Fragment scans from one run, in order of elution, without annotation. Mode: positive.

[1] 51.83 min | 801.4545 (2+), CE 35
550.2749:153 583.4510:166 643.2571:178 681.5104:69 722.0250:103 735.8813:999 782.7041:134 959.5745:300 1052.7786:204 1260.7301:525

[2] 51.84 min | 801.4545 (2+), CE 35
342.2664:121 550.2743:193 583.5123:261 643.5509:161 736.0536:999 959.5401:267 1052.7595:285 1053.6726:112 1260.7198:663 1261.8009:205

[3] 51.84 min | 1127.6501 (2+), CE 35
1012.9236:822 1013.6715:280 1069.4351:999 1070.2327:264 1103.5361:458 1151.7074:542 1152.7979:300 1460.8397:373 1461.8649:500 1814.0419:264

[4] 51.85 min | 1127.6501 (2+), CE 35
1012.5266:811 1069.0802:999 1094.7931:290 1103.6771:302 1151.8491:602 1460.9734:716 1512.9559:260 1813.9690:374 1931.2860:820 1979.8318:379

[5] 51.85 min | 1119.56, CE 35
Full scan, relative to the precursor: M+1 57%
847.4690:452 861.7423:516 863.6184:650 876.5791:482 1049.1692:999 1053.8992:765 1056.9790:786 1060.9484:498 1061.6735:534 1102.0624:695

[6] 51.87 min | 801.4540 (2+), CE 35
604.1644:278 687.6044:397 735.8677:919 783.6614:999 784.5972:432 860.5988:220 879.8504:296 895.1642:208 1052.8035:344 1260.6559:567

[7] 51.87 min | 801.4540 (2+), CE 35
550.2374:207 583.4595:238 607.2748:132 643.3600:154 721.8258:122 735.9681:999 959.5615:281 995.6536:120 1052.7366:285 1260.7010:876

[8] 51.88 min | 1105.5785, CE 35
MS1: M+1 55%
419.1704:290 707.4913:267 715.0250:311 900.3489:599 952.5654:276 1020.2959:657 1039.9396:999 1060.5497:586 1061.6697:491 1068.4854:255

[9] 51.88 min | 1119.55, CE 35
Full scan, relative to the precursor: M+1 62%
554.2871:446 852.9725:86 859.8435:191 939.1554:295 1006.9863:141 1039.9478:46 1070.9426:189 1076.7322:65 1102.2261:999

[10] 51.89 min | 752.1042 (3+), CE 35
675.7394:78 713.5177:999 907.9177:211 1013.0118:642 1013.6942:252 1069.6150:371 1070.3060:167 1856.5344:82 1942.1669:57 1993.8910:100

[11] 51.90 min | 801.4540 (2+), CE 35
550.2548:257 583.4420:351 643.5208:188 681.5779:262 735.8342:966 736.4864:213 959.6147:318 1052.6841:419 1260.7280:999 1261.8512:191

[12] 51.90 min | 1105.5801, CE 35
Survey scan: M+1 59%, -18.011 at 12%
543.9662:508 645.2892:491 1022.9106:682 1036.8535:778 1043.3296:682 1053.8225:278 1076.5487:706 1082.8750:262 1086.2979:999 1091.2513:307

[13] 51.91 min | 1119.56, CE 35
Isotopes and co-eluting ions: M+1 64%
536.6835:515 729.3295:371 987.0188:359 1001.3046:999 1010.8916:799 1014.3262:342 1023.8466:529 1074.0002:783 1094.3834:488 1101.7864:398

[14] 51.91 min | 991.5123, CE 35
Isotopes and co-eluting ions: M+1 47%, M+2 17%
661.6100:262 674.0624:292 758.5495:389 782.2533:706 938.4368:273 942.8860:804 951.1882:799 955.4365:283 967.7275:999 976.7059:266

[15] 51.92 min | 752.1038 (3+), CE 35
675.6713:154 713.4922:999 715.1896:59 907.9894:215 1013.0696:703 1013.7214:149 1069.5398:472 1070.1608:125 1812.5887:60 1979.4075:61

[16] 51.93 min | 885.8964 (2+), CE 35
392.2399:759 769.8148:583 796.1223:472 810.7100:543 835.8370:558 855.7217:839 999.3735:476 1054.9595:433 1308.1656:832 1379.5397:999

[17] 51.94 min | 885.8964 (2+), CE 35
392.1815:119 720.2574:118 820.3876:115 836.2970:131 849.6170:76 867.5750:70 1051.1948:232 1129.3176:74 1308.0862:353 1379.2643:999

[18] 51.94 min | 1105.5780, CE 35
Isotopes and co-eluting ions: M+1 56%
467.6929:350 621.9706:353 787.0649:558 892.0217:350 957.2335:391 1009.2008:585 1016.4485:505 1060.4683:999 1064.7930:598 1087.6606:414

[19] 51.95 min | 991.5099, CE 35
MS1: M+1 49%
539.0267:280 821.3636:404 903.6090:259 917.9796:286 933.2892:999 937.6315:247 952.9641:277 955.0566:374 960.5370:331 964.7737:418

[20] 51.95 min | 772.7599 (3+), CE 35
723.0622:440 1929.1705:174 1934.8392:394 1936.4500:367 1963.9420:325 1971.9442:824 1975.9939:175 1983.4939:990 1990.1735:999 1991.2937:167

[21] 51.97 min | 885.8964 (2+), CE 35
736.3317:365 793.5462:316 860.6513:575 863.0693:483 868.6475:570 917.3259:516 921.1065:999 1017.2307:496 1050.8671:470 1093.8162:484

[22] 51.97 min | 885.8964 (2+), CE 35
392.2867:87 463.3297:66 720.3564:102 800.0141:56 820.3031:164 867.4548:124 904.1850:101 1051.4430:158 1308.3904:271 1379.2913:999

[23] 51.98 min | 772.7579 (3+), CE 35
630.2725:220 723.2181:333 908.5749:200 1930.2025:601 1938.7723:741 1980.6141:276 1985.2609:999 1989.9259:307 1998.0299:241 1999.4847:475

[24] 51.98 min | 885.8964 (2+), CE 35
392.2150:134 820.7699:329 867.4604:132 905.3611:112 1051.3040:151 1052.2135:143 1308.4167:121 1309.4457:282 1379.2775:394 1380.2893:999

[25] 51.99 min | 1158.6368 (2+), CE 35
1259.5228:252 1937.7542:999 1976.8591:382 1979.0812:951 1979.8239:801 1982.2753:582 1984.7937:433 1986.8329:324 1989.0237:446 1996.3401:289

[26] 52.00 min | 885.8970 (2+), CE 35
392.1896:191 720.0782:64 799.4799:67 820.2976:97 867.4184:117 904.3103:92 1051.2271:218 1237.2793:115 1308.3459:233 1379.2816:999

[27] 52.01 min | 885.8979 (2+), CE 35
392.3162:298 720.3098:581 799.6121:343 983.6340:386 984.7392:470 1051.5601:289 1179.8494:220 1252.5293:237 1378.9813:999 1769.4415:391

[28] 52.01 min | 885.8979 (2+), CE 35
392.2586:209 720.3859:149 820.7176:313 868.3293:146 1051.3473:219 1308.3336:172 1309.2931:254 1379.3739:345 1380.3184:999 1732.2081:266

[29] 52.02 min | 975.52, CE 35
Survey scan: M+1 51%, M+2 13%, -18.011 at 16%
346.1451:999 457.4840:776 597.7182:676 659.5807:573 747.4549:693 799.0483:642 828.4668:482 938.0926:667 940.2913:759 959.9429:953

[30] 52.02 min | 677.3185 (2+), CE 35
601.3207:463 658.6554:391 659.3909:766 662.9715:375 721.3696:999 722.9350:385 748.0191:584 758.0977:592 763.5979:399 923.0394:418

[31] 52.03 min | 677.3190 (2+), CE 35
514.1171:403 515.3225:757 610.0466:466 651.5020:852 659.0797:821 803.9970:610 836.4699:398 844.7160:385 850.2521:999 999.2634:417

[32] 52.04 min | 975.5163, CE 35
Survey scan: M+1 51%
611.3888:436 813.4543:999 822.1299:486 846.3319:779 887.9318:460 913.6351:460 931.9916:580 956.3648:929 961.1433:637 966.3903:480

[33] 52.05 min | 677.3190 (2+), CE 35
477.1268:409 497.1525:786 612.0807:612 626.9352:999 661.0656:637 686.7895:441 789.3564:420 809.8776:837 884.7578:580 975.1477:964

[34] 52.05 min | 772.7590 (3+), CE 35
630.4535:347 723.0108:415 1913.8524:999 1952.1697:247 1959.4200:270 1969.8192:157 1971.0782:256 1978.4823:826 1990.1205:228 1993.7258:592

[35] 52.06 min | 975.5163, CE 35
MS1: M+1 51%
629.3474:395 721.5511:296 829.8777:231 876.2041:245 907.5245:999 915.4998:400 939.0524:567 948.9219:258 951.2056:514 960.3914:667

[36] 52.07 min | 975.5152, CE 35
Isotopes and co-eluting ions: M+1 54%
363.2954:138 615.4612:515 632.8447:369 637.5764:137 813.4838:212 878.5356:371 881.6059:149 943.4802:215 948.6164:999 959.3085:491

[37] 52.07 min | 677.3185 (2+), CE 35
510.8022:999 515.6461:406 607.4744:303 610.9874:374 615.1809:277 667.1483:292 829.5734:371 902.6393:397 942.3728:286 950.3057:362

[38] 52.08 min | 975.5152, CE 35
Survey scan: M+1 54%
421.1765:999 616.3504:440 813.9736:439 888.6603:308 917.5887:451 922.0418:346 940.2867:841 952.4852:460 957.3982:754 967.6417:326

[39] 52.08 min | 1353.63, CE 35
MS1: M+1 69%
959.5160:578 1091.4773:301 1123.3097:279 1225.2441:548 1251.2343:999 1305.7764:161 1309.8042:679 1335.2776:599

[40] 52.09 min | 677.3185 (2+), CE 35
497.3267:511 515.5441:546 607.0095:579 615.6115:527 639.3984:715 650.6386:496 660.3572:515 665.6630:999 810.1590:644 873.6816:713

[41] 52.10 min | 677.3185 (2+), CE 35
515.2632:999 595.2509:443 615.4230:786 631.7042:454 659.2185:452 660.3689:497 662.9717:502 893.3510:416 975.1617:696 1074.0559:404

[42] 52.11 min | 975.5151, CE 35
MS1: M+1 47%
615.5074:999 632.8226:517 812.3129:424 813.1423:348 814.5406:226 909.6572:409 919.5491:229 940.1279:581 946.7130:220 956.5745:621

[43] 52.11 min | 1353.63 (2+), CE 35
1833.1383:284 1884.9352:190 1926.9088:460 1952.3734:999 1958.3060:233 1964.8020:417 1966.1453:341 1972.4012:263 1976.8134:161 1988.4305:260

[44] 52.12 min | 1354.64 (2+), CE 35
1886.9901:378 1909.8627:460 1915.6171:427 1949.3878:349 1957.1936:484 1965.2438:557 1973.7992:999 1987.5922:795 1996.5546:436 1999.8796:518

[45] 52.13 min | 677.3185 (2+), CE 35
413.3644:553 516.5729:875 537.9020:381 628.4526:653 647.1213:467 663.9635:734 750.6092:999 836.6021:418 869.3044:493 951.1666:684

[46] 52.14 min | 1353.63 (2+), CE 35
1875.0466:242 1886.0872:110 1918.0426:131 1922.6556:123 1926.4021:301 1969.2659:323 1971.4163:127 1992.2566:105 1993.2892:999 1999.8280:152

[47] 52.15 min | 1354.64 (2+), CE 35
1806.5175:174 1912.8337:506 1944.1498:254 1961.2722:175 1981.5778:209 1984.9568:227 1989.6531:588 1994.1940:154 1998.0907:999 1999.7343:874

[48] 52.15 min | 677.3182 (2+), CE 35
372.3265:393 515.3647:394 539.5474:377 616.2491:495 633.2802:999 648.5074:536 659.8835:812 740.5024:719 772.1785:532 788.0065:466

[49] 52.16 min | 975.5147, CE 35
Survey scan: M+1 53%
581.5814:599 812.3306:627 843.1072:378 857.6157:999 862.7641:432 938.2076:419 939.9205:438 940.6484:475 960.9367:534 965.3878:889

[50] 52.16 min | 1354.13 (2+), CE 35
1933.3026:999 1942.4169:217 1946.0194:127 1964.6132:127 1976.9738:444 1978.0233:110 1980.1810:206 1981.9037:270 1988.5535:149 1998.2804:93

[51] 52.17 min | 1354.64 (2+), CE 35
1845.9884:749 1926.0779:547 1932.9661:267 1938.4193:222 1940.4156:578 1947.0046:999 1951.7560:885 1970.0101:738 1980.6190:221 1990.9591:283

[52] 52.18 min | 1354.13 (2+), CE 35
1889.0178:141 1910.1390:172 1928.7648:155 1956.9520:131 1975.7526:549 1980.5551:802 1983.2701:329 1989.0189:999 1998.4246:694 1999.9117:234

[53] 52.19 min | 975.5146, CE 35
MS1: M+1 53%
441.2479:171 546.0149:138 599.1514:120 616.3076:194 653.6279:210 668.2623:147 700.3835:119 947.9807:999 949.3513:408 952.2079:641

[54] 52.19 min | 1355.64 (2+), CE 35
1889.6726:366 1946.3949:961 1949.3660:444 1973.3246:288 1984.7626:999 1986.5563:232 1987.6412:154 1988.6927:274 1990.4374:302 1998.6766:742

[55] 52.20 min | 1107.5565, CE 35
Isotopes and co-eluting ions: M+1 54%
830.0641:82 870.8722:642 898.6519:482 1079.0337:999

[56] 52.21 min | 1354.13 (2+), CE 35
1925.2136:357 1939.3319:791 1953.2562:999 1970.8250:377 1980.4359:170 1983.2936:181 1985.4210:426 1987.1693:173 1989.6566:212 1999.1202:335

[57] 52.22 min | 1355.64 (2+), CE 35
1845.4340:384 1926.5660:222 1944.2283:571 1952.7913:200 1967.4303:221 1976.8312:249 1979.9377:272 1982.7782:199 1993.2458:999 1993.9537:394

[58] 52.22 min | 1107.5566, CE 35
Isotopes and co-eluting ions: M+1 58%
383.3421:188 714.6172:154 832.8037:526 868.7062:999 882.5326:405 890.2522:325 976.1027:162 981.8899:294 1032.3044:663 1089.4634:548

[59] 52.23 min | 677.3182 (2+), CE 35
499.4537:309 581.6675:288 586.4304:360 613.6360:271 633.5596:999 637.4846:327 732.3992:894 843.4325:538 876.1777:362 952.2339:393

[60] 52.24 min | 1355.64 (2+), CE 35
1862.1331:259 1902.4470:149 1940.4296:164 1958.8615:864 1967.9885:233 1978.1329:338 1983.1969:524 1983.9818:899 1988.8044:218 1993.2057:999

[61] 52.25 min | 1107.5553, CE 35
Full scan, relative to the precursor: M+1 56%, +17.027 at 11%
717.7672:562 845.5371:495 898.3851:436 959.7885:449 1040.2001:440 1045.0770:999 1082.2231:704 1091.6478:281 1095.2162:342 1095.9521:538

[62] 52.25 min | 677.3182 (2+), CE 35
618.9558:370 624.5077:375 648.9373:389 658.8486:611 660.4282:530 661.4819:815 667.0408:517 732.4575:395 777.8149:635 779.3339:999

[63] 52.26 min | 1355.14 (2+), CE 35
1906.8356:302 1944.7709:327 1960.0492:275 1965.7385:487 1968.3854:539 1977.5258:823 1982.3748:294 1985.7699:406 1990.4176:999 1995.2540:321

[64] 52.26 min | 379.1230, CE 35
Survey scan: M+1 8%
168.8344:140 186.8999:252 205.1178:51 228.9853:40 240.8647:186 247.0061:532 282.9388:77 289.1349:124 343.0929:45 361.1454:999

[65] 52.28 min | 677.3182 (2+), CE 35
497.5184:131 513.5901:153 516.7691:185 642.3668:180 660.3821:999 785.8561:134 869.4949:263 874.8462:139 1015.6670:141 1111.5120:128

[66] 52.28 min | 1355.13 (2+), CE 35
1887.2716:217 1940.5896:177 1943.5614:176 1952.6707:999 1961.6736:660 1976.1823:148 1978.8773:164 1981.6896:155 1993.2137:109 1997.4885:110

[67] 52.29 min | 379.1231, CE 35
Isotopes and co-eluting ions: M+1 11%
126.8291:65 168.9451:113 186.8814:411 223.0587:142 241.0328:234 247.0077:505 258.8924:51 282.9138:146 288.9351:150 361.0086:999

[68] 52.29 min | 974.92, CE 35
921.8488:273 928.8463:253 938.0760:245 939.1296:316 943.3657:389 945.7763:257 946.5811:237 949.7321:228 950.3450:999 956.5587:534

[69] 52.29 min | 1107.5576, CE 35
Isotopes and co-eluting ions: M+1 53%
928.7256:231 979.8087:610 1001.1947:319 1019.0277:476 1020.5164:991 1030.3599:235 1033.7976:999 1050.4237:217 1072.7081:689 1091.3877:318

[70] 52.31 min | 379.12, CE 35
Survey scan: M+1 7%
186.9374:118 223.2307:34 241.0851:187 246.9871:402 265.0832:35 282.9522:107 289.1408:202 301.0724:59 343.0875:44 361.1113:999

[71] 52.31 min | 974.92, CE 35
928.8046:360 931.3788:242 937.9390:224 942.5284:223 943.4163:242 945.6511:319 946.5928:266 950.0942:999 955.9570:705 963.6496:321

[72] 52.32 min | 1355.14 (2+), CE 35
1837.7581:164 1889.9788:476 1918.7172:135 1941.0867:336 1953.0233:167 1958.9205:999 1979.3738:252 1988.3602:130 1996.7556:188 1999.3831:542

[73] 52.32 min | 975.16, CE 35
921.9177:182 928.1966:205 928.9877:246 931.4063:377 942.3818:320 945.5867:289 946.4560:238 950.1258:999 950.9829:439 955.7339:368

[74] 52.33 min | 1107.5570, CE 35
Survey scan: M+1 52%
446.1011:271 462.2636:373 605.4489:300 708.5939:81 839.7279:269 991.3892:530 1045.2834:999 1090.2063:215 1099.7925:444

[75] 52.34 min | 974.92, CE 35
921.6333:335 931.3734:408 937.6944:345 942.5722:355 943.6153:311 945.3948:233 946.6313:445 949.9781:962 956.0201:999 963.2596:524

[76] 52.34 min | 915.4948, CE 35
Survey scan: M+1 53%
398.8403:189 552.1435:334 579.3211:317 752.7958:250 824.2374:274 865.2927:283 868.7062:305 897.4330:999 898.7924:322 900.6565:747

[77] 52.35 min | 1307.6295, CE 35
822.2200:889 1125.7673:568 1150.4663:569 1210.7153:669 1237.1143:999 1242.1182:447 1261.1339:574 1261.9210:857 1276.1890:448 1280.9996:681

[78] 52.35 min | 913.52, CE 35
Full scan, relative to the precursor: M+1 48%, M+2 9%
489.9214:387 725.1082:622 739.0521:300 750.3629:346 839.0797:178 844.4294:217 864.4412:209 877.4651:443 883.4827:440 891.2359:999

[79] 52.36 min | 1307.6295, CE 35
1036.9260:274 1056.5908:427 1080.3979:161 1223.9762:465 1256.8936:999 1295.2712:978

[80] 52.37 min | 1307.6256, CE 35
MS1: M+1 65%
593.3695:496 810.3001:160 838.5549:582 926.6396:999 1231.6342:934 1258.9821:123 1270.5105:216 1277.8451:805 1283.0305:901

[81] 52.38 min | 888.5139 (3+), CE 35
849.5431:999 1112.4379:594 1217.1338:413 1217.7422:227 1942.3612:292 1961.9486:227 1974.7701:333 1978.7374:292 1980.0421:286 1996.6410:256

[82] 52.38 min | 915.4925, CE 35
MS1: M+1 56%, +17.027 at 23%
678.2414:275 745.5824:330 797.8351:390 808.6129:908 836.4808:261 839.4959:340 851.0945:301 889.1856:999 892.8839:494 896.9756:648

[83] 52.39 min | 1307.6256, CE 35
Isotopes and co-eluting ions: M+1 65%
531.9332:379 533.3641:325 572.1389:639 597.8847:936 880.7242:379 993.1338:973 1038.0657:999 1210.6774:362 1242.4897:515 1290.8835:602

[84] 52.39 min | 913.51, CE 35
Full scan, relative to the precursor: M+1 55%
509.6125:246 554.4403:74 765.5279:999 809.1035:96 896.2010:154

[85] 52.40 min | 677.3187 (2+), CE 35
497.5364:226 515.2523:378 593.1668:159 641.1511:245 647.4620:184 780.3985:308 814.6357:269 824.9787:254 826.1727:342 862.8325:999

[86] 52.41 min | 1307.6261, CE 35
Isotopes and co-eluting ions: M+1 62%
531.3170:95 614.5813:46 644.5065:364 877.6034:197 1153.9884:173 1197.3416:119 1244.9966:999

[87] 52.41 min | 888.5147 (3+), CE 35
849.5601:340 1112.2609:230 1217.2581:197 1863.7992:114 1890.2703:151 1900.5582:243 1921.7517:999 1933.8092:203 1980.3021:155 1997.8962:808

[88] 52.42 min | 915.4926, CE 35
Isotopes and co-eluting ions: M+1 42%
268.2855:125 317.1447:137 470.3868:324 718.4864:738 780.9513:999 827.4981:438 898.7579:235

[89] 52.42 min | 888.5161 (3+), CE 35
756.8353:112 811.9326:128 849.6995:999 961.5427:198 962.1874:118 1112.3519:461 1217.1190:326 1217.8003:443 1901.6912:120 1958.8063:138

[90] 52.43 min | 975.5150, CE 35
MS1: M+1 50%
913.7983:117 928.7720:541 943.4699:118 946.3826:144 949.0110:202 950.2578:999 951.1121:283 956.1669:319 959.6446:214 963.8933:393

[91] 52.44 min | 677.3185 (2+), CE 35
515.4387:780 590.9996:233 653.9377:268 699.9998:511 726.9117:296 732.4883:330 755.7030:230 825.2048:297 862.7325:999 879.6744:324

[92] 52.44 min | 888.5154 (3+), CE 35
849.5335:497 1112.1553:351 1217.1704:429 1919.1993:318 1967.6790:284 1978.7084:493 1989.4612:999 1996.9631:389 1997.6237:916 1999.7023:297

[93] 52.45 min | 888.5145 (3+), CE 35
849.6698:999 961.8315:253 1112.0839:326 1112.8075:268 1217.5421:695 1810.2727:226 1950.6569:250 1990.3180:362 1994.2004:334 1995.2375:208

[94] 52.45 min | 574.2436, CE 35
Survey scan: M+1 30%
359.1614:99 431.3032:42 433.3720:341 458.2689:42 474.3492:64 476.2165:999 494.2220:42 513.0892:697 555.6230:66 556.3093:747

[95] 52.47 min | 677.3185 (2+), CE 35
538.3517:395 641.2339:445 650.0535:444 657.7606:541 665.9942:636 826.1564:545 857.2199:565 862.4548:460 880.0886:999 932.4899:393

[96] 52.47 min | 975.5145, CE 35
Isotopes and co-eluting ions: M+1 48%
916.9205:534 925.6718:999 929.5275:379 932.3906:505 947.8977:440 950.1121:456 951.7722:768 953.6398:673 958.5603:717 964.0483:673

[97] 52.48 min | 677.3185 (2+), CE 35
515.3926:775 595.5368:788 660.3466:751 668.3087:646 766.6938:999 825.8427:665 853.9371:598 918.0159:504 948.3439:854 950.4778:487

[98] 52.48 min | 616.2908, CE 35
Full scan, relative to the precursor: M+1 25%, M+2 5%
184.0442:65 300.1253:42 518.4543:999 536.3342:460 583.3377:32 584.7821:62 598.2269:461

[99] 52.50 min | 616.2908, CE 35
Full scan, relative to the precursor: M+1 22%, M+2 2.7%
183.9103:31 518.4272:999 536.3731:271 583.4398:36 597.3824:37 598.4023:466

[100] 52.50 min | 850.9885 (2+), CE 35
441.3810:183 632.9692:173 731.0566:116 735.8943:356 792.4194:999 803.2858:187 898.7094:165 1151.7510:170 1260.6602:632 1470.8964:466

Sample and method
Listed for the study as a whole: food metagenome, blank sample
Acquired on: LTQ-FT (Thermo Fisher Scientific)
Run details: organism: food metagenome; food: Pork hum
Project: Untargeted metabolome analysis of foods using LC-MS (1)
